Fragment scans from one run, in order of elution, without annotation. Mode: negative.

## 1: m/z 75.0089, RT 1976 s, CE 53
75.0088 ... 999

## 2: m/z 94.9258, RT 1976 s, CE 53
57.1213 ... 656, 62.6027 ... 806, 88.9687 ... 738, 94.9257 ... 999

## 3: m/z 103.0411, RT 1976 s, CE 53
69.2852 ... 999, 73.4986 ... 828

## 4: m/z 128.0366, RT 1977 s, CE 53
56.4023 ... 768, 61.8628 ... 815, 67.7317 ... 725, 69.5583 ... 999, 78.6325 ... 787
86.8744 ... 808, 98.5491 ... 899, 125.7863 ... 896

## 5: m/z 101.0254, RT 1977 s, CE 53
73.3659 ... 962, 77.4876 ... 904, 78.0376 ... 912, 84.7612 ... 999

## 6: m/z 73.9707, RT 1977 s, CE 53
51.9441 ... 862, 57.9260 ... 999

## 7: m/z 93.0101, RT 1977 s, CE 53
60.7372 ... 585, 65.0146 ... 907, 93.0103 ... 999

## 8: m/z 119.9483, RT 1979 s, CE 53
61.9882 ... 999, 75.9612 ... 54, 96.0666 ... 60, 99.9541 ... 58

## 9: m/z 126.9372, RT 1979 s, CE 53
52.9966 ... 822, 82.9466 ... 999, 110.8651 ... 808, 113.0066 ... 952

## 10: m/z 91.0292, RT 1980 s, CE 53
50.4409 ... 954, 54.5268 ... 715, 66.5304 ... 831, 80.3267 ... 999

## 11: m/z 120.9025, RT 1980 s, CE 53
66.0639 ... 832, 90.9373 ... 999, 113.0775 ... 953, 115.0849 ... 895

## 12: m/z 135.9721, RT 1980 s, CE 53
56.5242 ... 704, 71.4139 ... 744, 91.9721 ... 912, 106.4457 ... 833, 109.3321 ... 999
113.7439 ... 871, 115.9764 ... 927, 118.2866 ... 802, 119.3112 ... 828

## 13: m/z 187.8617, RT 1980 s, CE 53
56.5872 ... 620, 58.7647 ... 581, 60.5785 ... 652, 63.3347 ... 588, 77.2678 ... 999
89.7580 ... 662, 131.4285 ... 673

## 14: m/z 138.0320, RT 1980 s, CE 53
54.1756 ... 654, 63.3697 ... 765, 91.9743 ... 906, 104.4349 ... 999, 115.4378 ... 886
129.8930 ... 901

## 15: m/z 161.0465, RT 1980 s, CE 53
54.9292 ... 788, 92.0940 ... 858, 103.0373 ... 999, 135.9823 ... 904

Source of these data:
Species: Rattus norvegicus
MS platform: Thermo Q Exactive Orbitrap
Study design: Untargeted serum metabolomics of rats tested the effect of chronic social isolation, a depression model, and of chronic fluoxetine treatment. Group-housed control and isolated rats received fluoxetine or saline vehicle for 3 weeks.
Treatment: fluoxetine
Dose: 15 mg/kg/day
Material: serum
Time: 3 weeks treatment
Health: control (group housed)
Study: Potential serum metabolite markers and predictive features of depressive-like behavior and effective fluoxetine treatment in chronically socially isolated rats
